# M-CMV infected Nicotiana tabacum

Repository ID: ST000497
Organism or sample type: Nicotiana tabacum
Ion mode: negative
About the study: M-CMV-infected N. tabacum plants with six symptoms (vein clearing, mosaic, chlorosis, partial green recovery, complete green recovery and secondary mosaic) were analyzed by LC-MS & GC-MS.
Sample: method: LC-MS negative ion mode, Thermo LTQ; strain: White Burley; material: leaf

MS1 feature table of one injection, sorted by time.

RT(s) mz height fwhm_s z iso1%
313 649.1 5.2e3 2 1 31
314 818.3 3.7e4 19 1 47
314 319.4 1.6e4 2 1 34
314 620.6 1.9e4 3 - -
314 596.5 4.9e3 2 - -
315 621.2 1.3e5 2 1 30
315 199.3 5.8e4 2 1 12
315 551.2 8.2e3 2 - -
315 667.3 5.8e3 1 1 45
315 698.6 4.6e3 3 - -
315 315.3 1.6e4 2 1 20
315 700.3 6.9e3 2 1 26
316 295.4 2.0e4 3 - -
316 385.3 1.1e4 2 1 24
317 277.3 5.0e4 2 1 17
317 249.3 4.5e4 2 1 20
317 593.2 2.1e4 2 - -
317 579.1 1.4e4 2 1 32
317 307.4 6.6e3 2 1 31
318 265.3 1.1e5 1 1 14
318 297.3 5.8e4 3 1 19
318 663.1 2.2e4 2 1 35
318 299.4 2.1e4 2 - -
318 901.6 8.9e3 4 1 36
318 882.2 6.3e3 4 - -
318 900.9 1.7e4 3 1 53
318 359.1 1.3e4 3 - -
318 933.0 9.4e3 1 - -
318 675.2 5.1e3 5 1 44
319 635.2 3.9e5 2 1 28
319 321.3 3.9e4 2 1 22
319 551.2 1.6e4 2 1 31
319 681.1 1.0e4 2 1 50
319 149.1 7.8e3 6 - -
319 123.1 7.6e3 6 - -
319 225.3 5.6e3 2 - -
319 671.4 5.6e3 3 - -
319 354.5 5.5e3 4 - -
319 238.4 1.3e4 3 - -
319 398.5 5.5e3 2 1 37
